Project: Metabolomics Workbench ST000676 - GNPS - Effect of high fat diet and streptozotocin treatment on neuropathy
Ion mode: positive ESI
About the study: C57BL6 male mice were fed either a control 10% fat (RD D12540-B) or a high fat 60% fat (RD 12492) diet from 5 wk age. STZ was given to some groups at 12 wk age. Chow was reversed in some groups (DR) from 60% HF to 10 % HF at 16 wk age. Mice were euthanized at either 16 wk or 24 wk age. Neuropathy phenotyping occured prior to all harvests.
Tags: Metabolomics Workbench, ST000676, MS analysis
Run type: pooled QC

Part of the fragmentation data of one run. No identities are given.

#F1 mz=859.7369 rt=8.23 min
184.0721 [13]
801.6853 [100]
859.7264 [25]

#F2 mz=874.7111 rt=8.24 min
184.0721 [10]
649.6364 [3]
689.6419 [100]
811.6875 [12]
815.5942 [11]
816.6503 [33]
829.6987 [3]

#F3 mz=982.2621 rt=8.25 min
223.0631 [1]
266.9944 [1]
267.0152 [1]
281.0527 [3]
297.0879 [2]
341.0026 [1]
341.0205 [2]
355.0688 [12]
371.1020 [14]
429.0897 [5]
445.1215 [9]
503.0872 [1]
503.1202 [1]
519.1464 [2]
922.6652 [1]
982.2601 [100]

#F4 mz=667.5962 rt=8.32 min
59.0628 [25]
264.2707 [4]
266.2841 [4]
283.2953 [6]
311.2947 [28]
312.3028 [21]
337.2726 [6]
338.2779 [9]
369.3427 [6]
370.3068 [5]
370.3393 [16]
389.2733 [5]
407.3134 [4]
562.5001 [6]
591.5880 [8]
591.6101 [5]
604.5901 [6]
609.6014 [5]
631.6112 [11]
632.5696 [100]
649.6331 [59]
650.5746 [10]

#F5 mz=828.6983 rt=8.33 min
184.0725 [14]
185.0751 [2]
264.2687 [2]
618.6115 [1]
630.6171 [5]
632.6269 [1]
645.4835 [1]
648.6285 [6]
666.6370 [1]
769.4910 [1]
810.6815 [21]
828.6989 [100]

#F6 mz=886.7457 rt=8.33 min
184.0728 [4]
492.3709 [7]
577.5273 [1]
701.6476 [5]
703.6299 [1]
795.6755 [4]
804.5394 [3]
826.5063 [2]
826.5576 [2]
826.5928 [3]
826.6770 [3]
826.6979 [2]
827.5721 [3]
827.5988 [7]
827.6408 [3]
827.7200 [2]
828.6941 [39]
850.6363 [5]
851.7150 [3]
868.6766 [1]
869.6872 [3]
886.7393 [100]

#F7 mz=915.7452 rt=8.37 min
264.2698 [3]
615.6143 [2]
632.6321 [7]
633.6230 [2]
633.6516 [4]
650.6541 [3]
732.5958 [3]
794.6874 [18]
795.6481 [2]
795.6894 [24]
812.6998 [12]
813.6741 [6]
813.7083 [9]
815.7070 [2]
833.6171 [3]
856.5737 [3]
856.6078 [3]
857.6457 [2]
857.6765 [5]
880.7091 [2]
898.7581 [2]
915.7387 [100]

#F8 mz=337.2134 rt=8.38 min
59.0632 [100]
279.0901 [4]
337.2104 [48]

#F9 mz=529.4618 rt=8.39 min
147.0469 [10]
165.0535 [19]
203.0989 [3]
203.1250 [3]
221.1067 [5]
221.1228 [8]
221.1411 [1]
259.1682 [28]
259.1812 [11]
277.1823 [5]
473.4053 [11]
529.4562 [100]

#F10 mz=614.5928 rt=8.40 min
264.2672 [4]
313.2736 [37]
327.2898 [8]
341.3047 [40]
579.5347 [100]
597.5391 [5]
597.5654 [3]

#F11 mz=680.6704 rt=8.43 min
381.2981 [2]
383.3166 [4]
409.3311 [2]
439.2021 [5]
463.3789 [2]
491.4120 [2]
495.2653 [19]
551.3317 [19]
607.3925 [29]
662.6446 [2]
663.4547 [100]
680.6660 [13]

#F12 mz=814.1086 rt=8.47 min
124.9990 [3]
184.0734 [100]
264.2646 [3]
264.2723 [3]
265.2690 [4]
265.2851 [5]
615.6262 [6]
632.6467 [3]
633.6144 [2]
633.6441 [15]
634.6432 [3]
795.6752 [32]
795.7026 [20]

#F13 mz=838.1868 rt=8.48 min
654.6143 [72]
655.6155 [7]
778.6099 [100]
779.6087 [15]
838.1816 [7]

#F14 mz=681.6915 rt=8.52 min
59.0628 [9]
381.3138 [2]
382.2946 [2]
383.3161 [10]
384.3175 [11]
407.3189 [9]
408.3218 [11]
410.3380 [2]
440.2105 [3]
495.2683 [5]
496.2702 [11]
551.3071 [2]
551.3499 [2]
552.3308 [13]
575.5039 [5]
576.5075 [24]
607.3920 [5]
608.3939 [26]
663.4534 [2]
664.4595 [100]

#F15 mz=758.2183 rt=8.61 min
147.0668 [1]
166.0584 [1]
184.0717 [20]
221.0936 [2]
266.9986 [1]
281.0514 [11]
326.9562 [1]
341.0096 [2]
355.0674 [3]
415.0331 [1]
415.0532 [2]
429.0902 [4]
474.9953 [1]
503.1039 [10]
758.2211 [100]

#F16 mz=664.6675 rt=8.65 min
59.0624 [5]
278.2825 [8]
279.2896 [16]
328.0750 [4]
370.3553 [5]
383.1264 [4]
439.1992 [11]
440.2072 [14]
495.2673 [38]
496.2676 [71]
551.3181 [5]
551.3386 [9]
552.3317 [68]
607.3912 [8]
607.4235 [4]
608.3925 [100]
629.5363 [19]
646.6099 [7]
646.6456 [46]
647.6489 [9]
662.3107 [5]
664.6692 [77]

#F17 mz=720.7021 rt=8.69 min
59.0649 [4]
184.0720 [6]
317.2171 [2]
335.2231 [1]
369.3513 [17]
381.3231 [1]
423.3542 [2]
579.5281 [26]
579.5526 [14]
605.5445 [13]
605.5847 [3]
619.6144 [5]
619.6348 [1]
644.6330 [4]
662.6556 [2]
685.5616 [2]
685.6485 [1]
685.6836 [2]
703.5622 [14]
718.2409 [2]
720.7053 [100]

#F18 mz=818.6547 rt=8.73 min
184.0729 [100]
185.0770 [16]
186.0770 [5]
519.4083 [4]
633.5867 [8]
677.6452 [9]
760.5780 [8]
760.6057 [14]

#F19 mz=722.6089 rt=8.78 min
59.0630 [6]
265.1939 [2]
287.2718 [2]
301.2086 [2]
319.2226 [3]
337.2449 [4]
367.3553 [2]
369.3498 [100]
425.3641 [3]
581.5304 [2]
603.5208 [4]
663.4471 [2]
669.5543 [2]
687.5765 [11]
705.5050 [7]
705.5411 [3]
705.5777 [5]
722.6051 [48]

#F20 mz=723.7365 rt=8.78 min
59.0621 [13]
88.1114 [15]
320.2303 [4]
355.1791 [4]
369.3512 [56]
370.3543 [78]
439.2038 [7]
495.2575 [5]
551.3433 [4]
604.5217 [4]
607.3853 [20]
607.4069 [7]
618.6080 [11]
618.6525 [5]
636.6133 [8]
663.4510 [100]
670.5699 [12]
688.5449 [10]
688.5893 [13]
706.4916 [8]
706.5210 [7]
723.7312 [95]

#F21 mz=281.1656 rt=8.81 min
121.0259 [3]
122.0328 [3]
123.0332 [3]
149.0225 [54]
150.0257 [75]
151.0281 [100]
205.0855 [5]
206.0883 [8]
207.0901 [15]
281.1669 [27]

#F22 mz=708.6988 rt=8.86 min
59.0620 [9]
409.3319 [7]
411.3481 [40]
435.3505 [3]
437.3633 [8]
439.3642 [1]
463.3802 [4]
465.3913 [3]
491.4090 [36]
493.4190 [3]
519.4433 [30]
521.4614 [2]
547.4730 [5]
551.3384 [2]
575.5023 [5]
603.5312 [2]
607.3888 [4]
632.6188 [1]
632.6608 [2]
663.4530 [7]
706.3630 [1]
708.6947 [100]

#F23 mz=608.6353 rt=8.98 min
111.1111 [1]
268.2985 [14]
286.2984 [1]
286.3126 [3]
340.3566 [5]
354.3636 [1]
590.6187 [19]
591.3505 [1]
591.5671 [1]
591.6173 [2]
608.6345 [100]

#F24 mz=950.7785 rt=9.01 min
301.1430 [3]
575.5034 [3]
599.5118 [6]
672.6240 [100]
673.4963 [3]
709.6225 [6]
833.5980 [2]
852.6290 [3]
865.7336 [13]
868.6500 [3]
868.6751 [4]
890.5935 [2]
892.6811 [20]
892.7221 [2]
905.7662 [2]
915.7212 [10]
915.7406 [4]
915.7759 [5]
932.7980 [2]
933.6884 [6]
933.7409 [6]
933.7661 [5]

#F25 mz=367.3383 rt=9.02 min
81.0721 [2]
88.1130 [100]
89.1167 [34]
145.0954 [2]
280.0979 [3]
322.3046 [3]
322.3208 [2]
367.3383 [35]

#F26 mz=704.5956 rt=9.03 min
147.1170 [4]
161.1313 [6]
175.1455 [2]
184.0727 [37]
185.0736 [9]
203.1808 [7]
257.2236 [2]
301.2122 [11]
367.3278 [6]
369.3521 [100]
669.5695 [27]
669.6049 [6]

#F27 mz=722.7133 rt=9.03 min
59.0618 [8]
88.1130 [3]
369.3553 [3]
370.3556 [1]
423.3496 [2]
425.3677 [4]
437.3572 [1]
451.3731 [1]
477.3940 [1]
479.4173 [2]
505.4216 [2]
547.4594 [1]
561.4901 [1]
607.5575 [1]
635.6506 [2]
646.6605 [2]
663.4716 [1]
704.6964 [1]
705.4688 [1]
705.5054 [2]
720.3767 [1]
722.7137 [100]

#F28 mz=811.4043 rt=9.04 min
184.0725 [30]
185.0739 [5]
537.4540 [2]
709.3413 [3]
709.3795 [28]
751.4923 [3]
752.5297 [4]
809.0494 [3]
811.4077 [100]

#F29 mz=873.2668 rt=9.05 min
59.0636 [2]
184.0708 [9]
185.0744 [5]
502.3216 [1]
687.6705 [4]
786.6171 [8]
815.6487 [5]
855.7242 [15]
856.7513 [3]
873.2690 [100]

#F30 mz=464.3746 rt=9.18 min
74.0985 [100]
88.1166 [9]
339.3422 [5]
447.2428 [3]

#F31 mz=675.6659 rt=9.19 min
360.3531 [21]
640.6287 [100]
658.6387 [3]
675.6660 [14]

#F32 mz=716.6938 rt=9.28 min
59.0617 [17]
699.5340 [1]
714.4268 [1]
716.6915 [100]

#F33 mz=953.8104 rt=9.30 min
59.0622 [8]
149.0226 [5]
205.0851 [7]
279.1588 [33]
360.3524 [7]
640.6294 [100]
658.6371 [5]
675.6650 [54]
836.6285 [3]
895.7030 [34]
918.7185 [3]
918.7452 [4]
918.7739 [5]
950.7176 [3]

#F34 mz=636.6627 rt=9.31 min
268.3000 [18]
286.3082 [4]
368.3878 [7]
618.6499 [30]
634.6573 [1]
636.6648 [100]

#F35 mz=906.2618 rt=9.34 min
184.0735 [1]
207.0318 [1]
221.0837 [3]
266.9961 [1]
281.0522 [3]
295.1065 [1]
341.0175 [4]
355.0707 [10]
369.1232 [1]
415.0343 [1]
429.0880 [16]
489.0608 [1]
503.1069 [1]
577.1153 [1]
578.5143 [1]
633.5121 [1]
651.1287 [1]
870.7064 [1]
870.7665 [1]
889.2228 [2]
903.3605 [1]
906.2603 [100]

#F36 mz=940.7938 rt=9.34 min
311.2364 [3]
575.5040 [3]
577.5166 [12]
578.5286 [3]
579.5240 [3]
601.5189 [2]
603.5280 [16]
621.4826 [4]
623.4992 [11]
625.5186 [3]
649.5182 [9]
905.7557 [100]
922.7897 [2]
923.7610 [2]
940.7883 [98]

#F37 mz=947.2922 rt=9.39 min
59.0624 [3]
664.5025 [1]
947.2897 [100]

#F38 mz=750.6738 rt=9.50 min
88.1124 [100]
451.3781 [30]
453.3828 [11]
453.4047 [7]
477.3972 [40]
479.4131 [21]
493.4229 [11]
505.4116 [16]
521.4525 [7]
521.4767 [9]
549.4891 [95]
561.4847 [10]
563.4982 [7]
577.5124 [11]
577.5377 [11]
589.5214 [5]

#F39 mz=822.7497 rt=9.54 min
102.1274 [94]
184.0736 [100]
474.3254 [32]
542.4810 [43]
542.5076 [23]
549.4464 [23]
566.4996 [26]
577.5264 [18]
639.5819 [37]
763.5657 [81]
763.6469 [54]
787.6507 [21]
805.6622 [73]
805.7712 [28]
819.6475 [21]

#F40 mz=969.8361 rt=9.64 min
184.0724 [6]
311.2429 [2]
578.5046 [1]
604.5402 [3]
605.5353 [2]
606.5306 [2]
606.5581 [1]
607.5475 [1]
624.4968 [1]
649.5204 [1]
650.5121 [1]
651.5378 [3]
652.5438 [4]
654.5389 [1]
685.5468 [1]
795.6640 [1]
796.6487 [3]
887.6641 [2]
934.7922 [24]
966.6545 [1]
966.7394 [1]
969.8356 [100]

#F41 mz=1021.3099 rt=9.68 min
59.0606 [46]
184.0709 [55]
961.6821 [100]

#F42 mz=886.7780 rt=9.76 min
573.4896 [2]
575.5037 [100]
577.5194 [7]
601.5195 [3]
603.5353 [2]
613.4801 [5]
851.7116 [2]
869.7239 [25]

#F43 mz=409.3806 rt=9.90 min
71.0846 [7]
81.0721 [4]
109.0990 [5]
135.1197 [4]
137.1345 [7]
147.1211 [3]
149.0231 [100]
150.0269 [29]
163.1510 [5]
167.0323 [32]
168.0405 [7]
173.1311 [6]
259.2458 [10]
271.2371 [15]
279.1531 [4]
280.1650 [13]
327.3003 [2]
338.2423 [2]
353.3332 [9]
392.2891 [94]

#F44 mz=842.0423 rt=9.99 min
467.4230 [45]
575.4829 [100]
599.4883 [38]

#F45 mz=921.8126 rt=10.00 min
203.1783 [4]
269.2256 [5]
287.2365 [6]
337.2723 [11]
338.2757 [6]
573.4854 [7]
574.4902 [10]
599.5021 [58]
600.5057 [100]
601.5170 [11]
602.5200 [20]
621.4869 [5]
622.4916 [10]
623.5032 [29]
624.5063 [60]
625.5184 [5]
626.5192 [11]
648.5045 [5]
650.5201 [8]
886.7322 [6]
904.7464 [71]
918.8350 [6]

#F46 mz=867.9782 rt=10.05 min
88.1105 [27]
116.1363 [20]
263.2481 [13]
523.4721 [100]
565.4984 [25]
576.5067 [32]
577.5237 [32]
577.5560 [19]
579.5296 [35]
580.5252 [32]
593.4878 [19]
593.5204 [13]
594.5077 [39]
596.4968 [52]
597.5072 [19]
599.4947 [45]
623.5022 [33]
692.6811 [28]
799.6577 [15]
849.7846 [23]
850.7128 [15]
850.7463 [89]

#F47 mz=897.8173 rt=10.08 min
261.2212 [7]
262.2250 [3]
263.2364 [6]
264.2404 [3]
317.2466 [3]
337.2743 [5]
338.2773 [3]
339.2903 [3]
574.4888 [4]
576.5059 [4]
597.4869 [39]
598.4906 [56]
599.5018 [66]
600.5046 [84]
601.5186 [39]
602.5208 [57]
604.5365 [3]
626.5198 [4]
862.7376 [16]
879.7458 [3]
880.7460 [100]
894.9116 [6]

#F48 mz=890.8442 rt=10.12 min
88.1133 [100]
575.5015 [44]
577.5167 [59]
591.4960 [4]
603.5355 [87]
605.5505 [3]
610.4807 [3]
617.5134 [5]
872.8429 [4]
873.7492 [12]

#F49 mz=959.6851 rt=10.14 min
264.2618 [2]
604.5459 [3]
611.4925 [2]
613.5464 [2]
613.6129 [4]
637.5070 [2]
660.5795 [4]
825.7009 [2]
872.6884 [4]
872.7364 [3]
877.6509 [3]
877.7111 [20]
877.7502 [10]
899.7358 [2]
901.7206 [81]
915.6925 [3]
941.8539 [11]
959.6913 [100]

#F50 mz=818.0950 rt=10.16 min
184.0722 [97]
186.0798 [7]
521.4532 [32]
544.4384 [33]
547.4701 [33]
601.5290 [26]
800.7897 [100]

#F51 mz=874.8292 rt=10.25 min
261.2208 [4]
262.2246 [4]
263.2356 [6]
264.2397 [5]
313.2734 [3]
314.2778 [3]
573.4861 [13]
574.4907 [40]
575.4988 [73]
576.5050 [99]
577.5084 [100]
578.5212 [30]
579.5243 [31]
599.5029 [32]
600.5060 [84]
601.5092 [94]
602.5221 [22]
603.5250 [26]
839.7395 [15]
856.7438 [4]
857.7497 [98]
871.9850 [7]

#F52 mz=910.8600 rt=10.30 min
203.1789 [4]
262.2536 [8]
269.2263 [5]
287.2367 [8]
327.2889 [4]
339.2906 [4]
563.5036 [12]
577.5187 [16]
589.5193 [100]
591.5360 [12]
601.5197 [5]
611.5028 [25]
612.6098 [13]
613.5190 [18]
623.5037 [21]
625.5200 [13]
630.6197 [5]
637.5204 [12]
651.5367 [6]
875.7562 [4]
892.8514 [78]
893.7585 [45]

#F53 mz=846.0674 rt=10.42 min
184.0757 [100]
265.2692 [72]
548.4606 [35]
548.4771 [69]
574.4764 [35]
575.5052 [35]
758.5784 [81]
828.7089 [85]
828.8043 [42]

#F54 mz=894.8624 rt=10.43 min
88.1147 [1]
262.2520 [1]
264.2694 [12]
278.2802 [2]
390.3686 [1]
573.4952 [1]
577.5219 [2]
579.5296 [1]
597.4877 [1]
599.4835 [1]
612.5839 [1]
612.6052 [8]
612.6451 [1]
614.6002 [1]
614.6246 [6]
711.6212 [1]
829.6728 [1]
859.7123 [1]
877.7519 [1]
894.8591 [100]

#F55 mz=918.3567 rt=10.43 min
612.8876 [24]
613.8920 [100]
614.8992 [25]
918.3538 [78]

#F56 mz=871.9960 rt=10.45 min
184.0689 [17]
184.0792 [11]
263.2486 [18]
571.4843 [27]
573.4666 [13]
573.4858 [36]
573.5024 [13]
574.4985 [30]
575.4760 [13]
575.5089 [37]
576.4990 [100]
577.5262 [27]
598.4839 [20]
600.4910 [20]
600.5254 [20]
601.5081 [34]
613.6059 [28]
784.5778 [31]
784.6055 [16]
854.7556 [73]
854.7921 [16]
855.7432 [49]

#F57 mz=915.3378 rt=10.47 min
609.8687 [6]
610.8737 [52]
611.8803 [55]
612.8864 [35]
613.8919 [14]
614.8951 [2]
915.3349 [100]

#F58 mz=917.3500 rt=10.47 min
611.8813 [14]
612.8856 [90]
613.8927 [65]
614.8962 [9]
917.3469 [100]

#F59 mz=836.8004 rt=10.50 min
535.4756 [4]
537.4898 [70]
549.4869 [19]
551.5053 [25]
563.5046 [100]
565.5183 [10]
577.5211 [58]
591.5351 [12]
819.7419 [3]

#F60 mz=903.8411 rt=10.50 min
577.5182 [3]
578.5226 [8]
579.5267 [8]
580.5317 [5]
599.5047 [3]
600.5089 [10]
601.5140 [28]
602.5219 [54]
603.5289 [87]
604.5350 [100]
605.5432 [57]
606.5455 [47]
607.5620 [5]
608.5624 [4]
628.5369 [3]
629.5427 [10]
630.5490 [11]
868.7772 [6]
885.7823 [2]
886.7877 [50]
900.9252 [3]

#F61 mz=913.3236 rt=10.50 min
264.2672 [5]
287.2328 [1]
591.5361 [11]
592.5360 [5]
607.8586 [2]
608.8593 [17]
609.8663 [22]
610.8746 [20]
611.8813 [12]
612.8871 [8]
613.5195 [3]
613.9000 [2]
614.5246 [1]
614.6261 [4]
615.6231 [2]
625.5195 [3]
626.5278 [2]
894.8630 [30]
895.7742 [3]
895.8718 [12]
910.4155 [1]
913.3250 [100]

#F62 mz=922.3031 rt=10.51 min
88.1123 [1]
102.1258 [1]
577.5251 [1]
614.9020 [1]
615.9106 [1]
616.9085 [3]
623.5227 [1]
633.8679 [1]
665.5412 [1]
919.4341 [1]
920.4037 [1]
922.2999 [100]

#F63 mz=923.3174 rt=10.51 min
577.5024 [1]
634.8659 [1]
920.3608 [1]
923.3102 [100]
